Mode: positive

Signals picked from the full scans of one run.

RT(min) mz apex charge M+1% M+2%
17.46 554.574 2.9e1 - - -
17.46 523.505 2.2e1 - - -
17.46 257.134 1.0e1 - - -
17.46 689.532 1.0e1 - - -
17.47 636.640 3.5e1 - - -
17.47 550.537 2.7e1 - - -
17.47 567.572 2.1e1 - - -
17.47 430.925 9.1e0 - - -
17.48 540.553 3.1e1 - - -
17.48 524.529 3.0e1 - - -
17.48 648.659 3.0e1 - - -
17.48 547.517 1.2e1 - - -
17.48 680.686 1.2e1 - - -
17.48 518.447 9.1e0 - - -
17.48 464.444 7.1e0 - - -
17.49 618.596 4.1e1 1 53 -
17.49 548.521 3.0e1 - - -
17.49 553.555 2.2e1 - - -
17.49 670.628 2.0e1 - - -
17.49 631.599 1.5e1 - - -
17.49 581.618 1.0e1 - - -
17.50 576.551 3.0e1 - - -
17.50 158.967 2.3e1 - - -
17.50 521.485 1.8e1 - - -
17.50 557.475 1.7e1 - - -
17.50 691.677 1.1e1 - - -
17.50 703.703 8.1e0 - - -
17.51 637.643 2.3e1 - - -
17.51 620.617 4.1e1 - - -
17.51 537.522 2.5e1 - - -
17.51 498.493 1.6e1 - - -
17.51 505.453 9.1e0 - - -
17.52 666.704 1.8e1 - - -
17.52 702.696 1.4e1 - - -
17.53 648.642 3.9e1 - - -
17.53 182.193 3.5e1 - - -
17.53 604.581 3.3e1 - - -
17.53 616.594 2.1e1 - - -
17.53 541.462 7.1e0 - - -
17.54 564.554 3.1e1 - - -
17.54 510.506 2.1e1 - - -
17.54 102.095 1.4e1 - - -
17.54 651.651 1.2e1 - - -
17.54 613.540 7.2e0 - - -
17.55 273.175 4.3e1 - - -
17.55 594.589 3.3e1 - - -
17.55 593.584 2.2e1 - - -
17.55 496.490 1.7e1 - - -
17.55 561.513 1.5e1 - - -
17.55 647.629 1.5e1 - - -
17.55 639.662 8.1e0 - - -
17.56 576.556 2.4e1 - - -
17.56 560.521 1.9e1 - - -
17.56 704.705 1.6e1 - - -
17.56 714.704 9.1e0 - - -
17.56 619.648 7.1e0 - - -
17.56 484.473 1.1e1 - - -
17.57 590.570 3.2e1 - - -
17.57 406.324 1.3e1 - - -
17.58 535.492 1.7e1 - - -
17.58 633.610 1.4e1 - - -
17.59 129.988 2.7e1 - - -
17.59 487.369 1.9e1 - - -
17.59 572.505 1.8e1 - - -
17.59 571.492 1.6e1 - - -
17.61 145.989 4.0e1 - - -
17.61 636.645 3.4e1 - - -
17.61 536.519 2.6e1 - - -
17.61 470.106 1.9e1 - - -
17.61 530.839 1.8e1 - - -
17.62 592.576 3.6e1 - - -
17.62 604.582 3.1e1 - - -
17.62 672.669 1.6e1 - - -
17.62 573.512 1.2e1 - - -
17.62 232.016 1.2e1 - - -
17.62 401.948 2.8e1 - - -
17.62 734.798 2.2e1 - - -
17.63 413.274 3.1e1 - - -
17.63 770.851 2.5e1 - - -
17.63 326.883 2.2e1 - - -
17.63 560.531 2.1e1 - - -
17.63 661.633 1.9e1 - - -
17.64 702.869 3.4e1 - - -
17.64 609.609 2.1e1 - - -
17.64 547.491 1.8e1 - - -
17.65 582.597 3.3e1 - - -
17.65 616.581 3.1e1 - - -
17.65 574.528 2.7e1 - - -
17.65 870.763 2.5e1 - - -
17.65 673.882 1.6e1 - - -
17.66 362.931 5.4e1 - - -
17.66 634.884 4.2e1 - - -
17.66 217.109 2.5e1 - - -
17.66 802.790 2.2e1 - - -
17.66 522.510 1.8e1 - - -
17.67 498.909 4.4e1 - - -
17.67 623.636 2.5e1 - - -
17.67 414.280 1.6e1 - - -
17.67 512.523 1.5e1 - - -
17.67 677.683 1.4e1 - - -
